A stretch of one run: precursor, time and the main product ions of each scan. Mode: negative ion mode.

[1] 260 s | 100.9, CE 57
peakList <- data.frame(MZ = c(59.1, 75.9, 100.9, 100.9, 100.9, 101.0),
  h = c(15.1, 13.8, 100.0, 27.6, 57.1, 95.6))

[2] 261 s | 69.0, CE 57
peakList <- data.frame(MZ = c(60.1, 62.6, 66.0, 69.0),
  h = c(3.0, 2.4, 3.6, 100.0))

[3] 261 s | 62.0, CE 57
peakList <- data.frame(MZ = c(62.0),
  h = c(100.0))

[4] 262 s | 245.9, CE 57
peakList <- data.frame(MZ = c(62.0, 199.9, 245.9),
  h = c(100.0, 13.4, 37.3))

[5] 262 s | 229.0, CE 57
peakList <- data.frame(MZ = c(58.1, 62.0, 62.7, 70.6, 91.9, 92.9, 97.9, 115.9, 116.3, 137.9, 168.6, 181.9, 202.9),
  h = c(43.4, 100.0, 44.0, 38.9, 69.8, 48.5, 37.5, 88.6, 48.4, 60.7, 43.4, 78.2, 44.0))

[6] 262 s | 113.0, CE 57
peakList <- data.frame(MZ = c(69.0),
  h = c(100.0))

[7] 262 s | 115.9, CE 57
peakList <- data.frame(MZ = c(72.0, 73.0, 89.0, 98.0, 99.9, 115.9, 116.0, 116.0, 116.1),
  h = c(12.5, 19.4, 11.0, 19.9, 100.0, 63.4, 9.0, 7.4, 14.9))

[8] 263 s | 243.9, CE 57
peakList <- data.frame(MZ = c(62.0, 197.9, 243.9),
  h = c(100.0, 17.3, 37.3))

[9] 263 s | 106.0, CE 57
peakList <- data.frame(MZ = c(60.0, 106.0),
  h = c(100.0, 13.1))

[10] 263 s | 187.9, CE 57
peakList <- data.frame(MZ = c(62.0, 99.9, 115.9, 141.9, 159.9, 187.9),
  h = c(34.5, 15.8, 7.4, 54.9, 100.0, 14.9))

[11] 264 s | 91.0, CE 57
peakList <- data.frame(MZ = c(53.3, 72.5, 79.6, 83.8, 91.0),
  h = c(38.2, 42.7, 39.4, 50.7, 100.0))

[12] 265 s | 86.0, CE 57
peakList <- data.frame(MZ = c(67.3, 86.0),
  h = c(3.2, 100.0))

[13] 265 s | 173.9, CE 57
peakList <- data.frame(MZ = c(62.0, 99.9, 100.9, 115.9, 116.9, 136.9),
  h = c(4.8, 100.0, 5.1, 80.9, 62.2, 6.9))

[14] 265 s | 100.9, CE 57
peakList <- data.frame(MZ = c(56.9, 73.3, 73.5, 90.2, 94.8, 100.9, 100.9, 100.9, 101.0),
  h = c(18.4, 15.6, 21.4, 15.6, 16.9, 63.7, 21.5, 62.9, 100.0))

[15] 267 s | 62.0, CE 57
peakList <- data.frame(MZ = c(62.0),
  h = c(100.0))

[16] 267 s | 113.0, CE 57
peakList <- data.frame(MZ = c(69.0),
  h = c(100.0))

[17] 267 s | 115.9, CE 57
peakList <- data.frame(MZ = c(72.0, 73.0, 88.0, 89.0, 98.0, 99.0, 99.9, 115.9, 116.0, 116.0, 116.1),
  h = c(14.0, 20.9, 5.4, 7.4, 23.4, 5.1, 100.0, 56.3, 9.6, 13.3, 14.0))

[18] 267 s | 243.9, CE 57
peakList <- data.frame(MZ = c(62.0, 197.9, 243.9),
  h = c(100.0, 18.0, 44.3))

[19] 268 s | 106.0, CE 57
peakList <- data.frame(MZ = c(60.0, 106.0),
  h = c(100.0, 15.8))

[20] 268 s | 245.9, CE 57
peakList <- data.frame(MZ = c(62.0, 199.9, 245.9),
  h = c(100.0, 15.0, 36.4))

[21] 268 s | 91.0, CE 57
peakList <- data.frame(MZ = c(56.8, 56.9, 59.0, 65.8),
  h = c(86.1, 100.0, 77.0, 75.1))

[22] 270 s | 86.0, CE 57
peakList <- data.frame(MZ = c(62.6, 66.1, 70.5, 86.0),
  h = c(3.3, 3.5, 3.2, 100.0))

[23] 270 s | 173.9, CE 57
peakList <- data.frame(MZ = c(62.0, 99.9, 110.4, 115.9, 116.9, 130.9, 131.9, 136.9, 147.2),
  h = c(5.2, 100.0, 4.4, 75.1, 57.7, 4.4, 6.3, 12.7, 5.0))

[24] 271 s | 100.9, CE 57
peakList <- data.frame(MZ = c(53.7, 61.5, 73.1, 74.4, 100.9, 100.9, 100.9, 100.9, 101.0),
  h = c(13.4, 16.4, 13.6, 17.0, 22.3, 67.5, 17.0, 72.3, 100.0))

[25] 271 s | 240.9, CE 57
peakList <- data.frame(MZ = c(62.0, 102.9, 103.9, 118.9, 149.9, 150.9, 168.9, 212.9, 213.9, 240.9),
  h = c(95.1, 31.2, 100.0, 54.0, 13.8, 8.9, 5.0, 25.9, 45.3, 47.5))

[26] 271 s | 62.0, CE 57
peakList <- data.frame(MZ = c(62.0),
  h = c(100.0))

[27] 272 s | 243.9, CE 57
peakList <- data.frame(MZ = c(62.0, 197.9, 243.9),
  h = c(100.0, 16.6, 38.2))

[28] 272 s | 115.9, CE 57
peakList <- data.frame(MZ = c(72.0, 73.0, 89.0, 98.0, 99.9, 115.9, 116.0, 116.0, 116.1),
  h = c(18.5, 16.7, 11.1, 18.6, 100.0, 48.0, 7.4, 10.4, 16.1))

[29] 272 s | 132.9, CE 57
peakList <- data.frame(MZ = c(96.3, 115.9, 124.8, 132.8, 132.9, 133.1),
  h = c(1.8, 4.6, 1.9, 2.1, 100.0, 2.8))

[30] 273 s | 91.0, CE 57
peakList <- data.frame(MZ = c(90.9, 91.0),
  h = c(55.0, 100.0))

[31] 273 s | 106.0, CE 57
peakList <- data.frame(MZ = c(60.0, 106.0),
  h = c(100.0, 12.2))

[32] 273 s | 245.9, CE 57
peakList <- data.frame(MZ = c(62.0, 199.9, 245.9),
  h = c(100.0, 13.4, 33.6))

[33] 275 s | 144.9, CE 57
peakList <- data.frame(MZ = c(51.1, 54.1, 85.9, 99.9, 102.9, 115.9, 122.0),
  h = c(5.8, 6.5, 6.4, 24.0, 6.9, 100.0, 7.8))

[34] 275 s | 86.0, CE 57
peakList <- data.frame(MZ = c(50.9, 52.4, 57.1, 85.9, 86.0),
  h = c(3.6, 4.0, 4.3, 4.1, 100.0))

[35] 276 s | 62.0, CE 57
peakList <- data.frame(MZ = c(62.0),
  h = c(100.0))

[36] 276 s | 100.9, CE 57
peakList <- data.frame(MZ = c(61.5, 80.7, 83.9, 100.9, 100.9, 101.0),
  h = c(22.0, 19.7, 23.2, 52.5, 90.1, 100.0))

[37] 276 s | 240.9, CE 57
peakList <- data.frame(MZ = c(62.0, 102.9, 103.9, 118.9, 149.9, 150.9, 168.9, 195.9, 212.9, 213.9, 213.9, 240.9),
  h = c(100.0, 23.5, 96.9, 55.7, 17.1, 9.2, 5.9, 5.1, 26.9, 4.5, 61.4, 42.9))

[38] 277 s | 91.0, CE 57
peakList <- data.frame(MZ = c(65.1, 69.5, 83.0, 91.0),
  h = c(49.4, 45.6, 52.9, 100.0))

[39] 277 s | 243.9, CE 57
peakList <- data.frame(MZ = c(62.0, 197.9, 243.9),
  h = c(100.0, 15.8, 37.0))

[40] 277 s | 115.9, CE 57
peakList <- data.frame(MZ = c(72.0, 73.0, 89.0, 98.0, 99.0, 99.9, 115.9, 116.0, 116.0, 116.1),
  h = c(16.8, 19.0, 10.0, 24.1, 5.9, 100.0, 45.8, 8.1, 12.3, 12.6))

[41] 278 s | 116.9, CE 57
peakList <- data.frame(MZ = c(73.0, 99.0, 99.9, 100.9, 116.9, 117.0),
  h = c(34.9, 3.0, 74.0, 3.5, 100.0, 6.5))

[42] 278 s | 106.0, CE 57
peakList <- data.frame(MZ = c(60.0, 106.0),
  h = c(100.0, 13.2))

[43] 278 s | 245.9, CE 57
peakList <- data.frame(MZ = c(62.0, 199.9, 245.9),
  h = c(100.0, 14.0, 33.0))

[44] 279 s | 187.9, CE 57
peakList <- data.frame(MZ = c(62.0, 99.9, 115.9, 141.9, 159.9, 187.9),
  h = c(34.9, 8.2, 4.1, 57.9, 100.0, 16.0))

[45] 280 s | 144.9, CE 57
peakList <- data.frame(MZ = c(51.5, 52.8, 89.5, 99.9, 101.0, 115.9),
  h = c(6.6, 6.5, 9.4, 14.3, 11.4, 100.0))

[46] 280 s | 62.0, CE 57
peakList <- data.frame(MZ = c(62.0),
  h = c(100.0))

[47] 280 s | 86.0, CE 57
peakList <- data.frame(MZ = c(51.2, 55.2, 60.4, 86.0),
  h = c(3.8, 3.3, 3.4, 100.0))

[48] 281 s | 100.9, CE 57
peakList <- data.frame(MZ = c(50.9, 51.1, 56.7, 73.9, 100.9, 100.9, 100.9, 101.0),
  h = c(18.0, 19.6, 19.5, 19.3, 69.6, 23.0, 100.0, 99.6))

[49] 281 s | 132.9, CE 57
peakList <- data.frame(MZ = c(50.3, 73.3, 115.9, 132.9, 133.1),
  h = c(1.7, 1.5, 3.1, 100.0, 2.4))

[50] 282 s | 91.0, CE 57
peakList <- data.frame(MZ = c(65.1, 90.9, 91.0),
  h = c(53.6, 97.4, 100.0))

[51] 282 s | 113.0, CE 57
peakList <- data.frame(MZ = c(69.0),
  h = c(100.0))

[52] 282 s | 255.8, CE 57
peakList <- data.frame(MZ = c(184.9, 202.9, 219.8, 255.8),
  h = c(17.0, 22.2, 100.0, 5.5))

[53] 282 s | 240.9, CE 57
peakList <- data.frame(MZ = c(62.0, 102.9, 103.9, 118.9, 149.9, 150.9, 167.9, 168.9, 194.9, 195.9, 212.9, 213.9, 240.9, 240.9),
  h = c(100.0, 24.8, 98.8, 56.5, 16.1, 7.4, 4.5, 7.5, 4.6, 5.2, 27.8, 52.3, 4.9, 44.2))

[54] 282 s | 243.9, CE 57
peakList <- data.frame(MZ = c(62.0, 197.9, 243.9),
  h = c(100.0, 19.2, 47.7))

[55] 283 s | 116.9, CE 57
peakList <- data.frame(MZ = c(73.0, 99.9, 100.9, 116.9, 117.0),
  h = c(35.8, 60.1, 3.7, 100.0, 6.1))

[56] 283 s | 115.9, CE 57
peakList <- data.frame(MZ = c(72.0, 73.0, 89.0, 98.0, 99.0, 99.9, 115.9, 116.0, 116.0, 116.1),
  h = c(15.6, 25.9, 11.6, 34.8, 4.3, 100.0, 44.8, 13.1, 18.9, 17.1))

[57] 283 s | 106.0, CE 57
peakList <- data.frame(MZ = c(60.0, 106.0),
  h = c(100.0, 14.9))

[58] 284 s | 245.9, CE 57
peakList <- data.frame(MZ = c(62.0, 199.9, 245.9),
  h = c(100.0, 17.1, 37.6))

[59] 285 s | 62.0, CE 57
peakList <- data.frame(MZ = c(62.0),
  h = c(100.0))

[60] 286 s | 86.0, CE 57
peakList <- data.frame(MZ = c(52.1, 59.4, 84.0, 86.0),
  h = c(3.8, 3.7, 4.5, 100.0))

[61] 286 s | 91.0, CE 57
peakList <- data.frame(MZ = c(52.9, 57.8, 77.6, 90.9, 91.0),
  h = c(57.6, 58.3, 65.1, 91.1, 100.0))

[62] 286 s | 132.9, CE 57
peakList <- data.frame(MZ = c(51.2, 54.3, 55.4, 55.8, 58.4, 97.2, 132.9, 133.1),
  h = c(1.3, 1.4, 1.8, 1.5, 1.5, 1.8, 100.0, 1.8))

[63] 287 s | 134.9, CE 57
peakList <- data.frame(MZ = c(64.5, 91.0, 99.9, 124.8, 134.9, 134.9),
  h = c(1.1, 1.1, 3.4, 1.0, 100.0, 15.1))

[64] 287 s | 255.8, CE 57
peakList <- data.frame(MZ = c(184.9, 202.9, 219.8, 255.8),
  h = c(16.1, 22.5, 100.0, 6.7))

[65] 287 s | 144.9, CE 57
peakList <- data.frame(MZ = c(99.9, 101.0, 104.0, 104.9, 115.4, 115.9, 116.4, 122.0),
  h = c(12.1, 18.8, 8.2, 9.9, 7.3, 100.0, 7.7, 11.5))

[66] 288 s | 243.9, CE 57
peakList <- data.frame(MZ = c(62.0, 197.9, 243.9),
  h = c(100.0, 17.3, 38.2))

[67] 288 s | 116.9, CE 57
peakList <- data.frame(MZ = c(73.0, 99.0, 99.9, 100.9, 116.9, 117.0),
  h = c(42.8, 4.8, 71.8, 4.2, 100.0, 7.8))

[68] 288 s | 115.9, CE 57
peakList <- data.frame(MZ = c(72.0, 73.0, 88.0, 89.0, 98.0, 99.9, 115.9, 116.0, 116.0, 116.1),
  h = c(20.4, 21.5, 4.0, 14.0, 26.2, 100.0, 36.2, 12.8, 12.4, 20.2))

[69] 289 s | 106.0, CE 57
peakList <- data.frame(MZ = c(60.0, 106.0),
  h = c(100.0, 10.6))

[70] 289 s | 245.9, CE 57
peakList <- data.frame(MZ = c(62.0, 199.9, 245.9),
  h = c(100.0, 15.5, 32.6))

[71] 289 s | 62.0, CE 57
peakList <- data.frame(MZ = c(62.0),
  h = c(100.0))

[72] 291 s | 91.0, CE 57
peakList <- data.frame(MZ = c(53.2, 83.8, 91.0),
  h = c(76.4, 89.6, 100.0))

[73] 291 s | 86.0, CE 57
peakList <- data.frame(MZ = c(50.3, 52.6, 61.1, 78.8, 86.0),
  h = c(3.0, 3.5, 3.5, 3.1, 100.0))

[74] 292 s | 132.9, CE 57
peakList <- data.frame(MZ = c(76.4, 82.0, 103.7, 114.5, 118.4, 132.8, 132.9, 132.9, 133.1),
  h = c(1.3, 1.2, 1.3, 1.5, 1.6, 1.2, 100.0, 1.7, 1.5))

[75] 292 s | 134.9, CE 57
peakList <- data.frame(MZ = c(74.0, 88.3, 92.4, 99.9, 103.5, 134.9, 134.9),
  h = c(1.2, 1.1, 1.3, 3.9, 1.1, 100.0, 9.3))

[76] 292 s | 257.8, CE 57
peakList <- data.frame(MZ = c(184.9, 186.9, 202.9, 204.9, 219.8, 221.8, 257.8),
  h = c(12.6, 7.0, 17.6, 11.0, 50.4, 100.0, 10.8))

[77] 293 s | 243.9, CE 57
peakList <- data.frame(MZ = c(62.0, 197.9, 243.9),
  h = c(100.0, 14.9, 35.5))

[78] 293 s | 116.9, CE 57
peakList <- data.frame(MZ = c(73.0, 99.0, 99.9, 100.9, 116.9, 117.0),
  h = c(47.6, 4.0, 78.9, 4.1, 100.0, 9.4))

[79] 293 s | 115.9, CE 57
peakList <- data.frame(MZ = c(72.0, 73.0, 89.0, 98.0, 99.0, 99.9, 115.9, 116.0, 116.0, 116.1),
  h = c(27.7, 30.3, 11.3, 38.9, 5.7, 100.0, 30.7, 16.8, 17.2, 20.7))

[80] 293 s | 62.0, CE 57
peakList <- data.frame(MZ = c(62.0),
  h = c(100.0))

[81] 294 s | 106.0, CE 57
peakList <- data.frame(MZ = c(60.0, 106.0),
  h = c(100.0, 13.3))

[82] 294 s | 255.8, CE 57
peakList <- data.frame(MZ = c(184.9, 202.9, 219.8, 255.8),
  h = c(15.3, 22.5, 100.0, 8.6))

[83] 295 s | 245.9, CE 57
peakList <- data.frame(MZ = c(62.0, 199.9, 245.9),
  h = c(100.0, 16.6, 35.7))

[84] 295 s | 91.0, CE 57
peakList <- data.frame(MZ = c(50.0, 50.8, 60.0, 76.7, 78.3, 84.5, 85.5),
  h = c(94.8, 90.3, 82.9, 91.4, 100.0, 88.8, 91.9))

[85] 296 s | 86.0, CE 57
peakList <- data.frame(MZ = c(55.8, 63.8, 67.0, 79.9, 86.0),
  h = c(3.3, 3.6, 3.4, 3.5, 100.0))

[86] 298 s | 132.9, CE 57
peakList <- data.frame(MZ = c(52.1, 55.9, 63.2, 72.0, 75.6, 82.6, 82.9, 83.3, 84.6, 132.9, 132.9),
  h = c(1.1, 1.2, 1.2, 1.1, 1.2, 1.0, 1.2, 1.1, 1.1, 100.0, 1.6))

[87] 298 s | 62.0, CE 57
peakList <- data.frame(MZ = c(62.0),
  h = c(100.0))

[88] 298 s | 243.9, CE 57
peakList <- data.frame(MZ = c(62.0, 197.9, 243.9),
  h = c(100.0, 17.8, 37.0))

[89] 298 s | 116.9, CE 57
peakList <- data.frame(MZ = c(73.0, 99.0, 99.9, 100.9, 116.9, 117.0),
  h = c(49.6, 3.9, 59.3, 3.0, 100.0, 7.4))

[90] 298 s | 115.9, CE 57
peakList <- data.frame(MZ = c(72.0, 73.0, 89.0, 98.0, 99.0, 99.9, 115.9, 116.0, 116.0, 116.1),
  h = c(21.9, 30.5, 14.1, 40.1, 6.9, 100.0, 27.3, 11.3, 15.8, 19.0))

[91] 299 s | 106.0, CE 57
peakList <- data.frame(MZ = c(60.0, 106.0),
  h = c(100.0, 11.8))

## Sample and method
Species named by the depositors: Eggerthella lenta
Acquired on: Thermo Q Exactive HF hybrid Orbitrap
This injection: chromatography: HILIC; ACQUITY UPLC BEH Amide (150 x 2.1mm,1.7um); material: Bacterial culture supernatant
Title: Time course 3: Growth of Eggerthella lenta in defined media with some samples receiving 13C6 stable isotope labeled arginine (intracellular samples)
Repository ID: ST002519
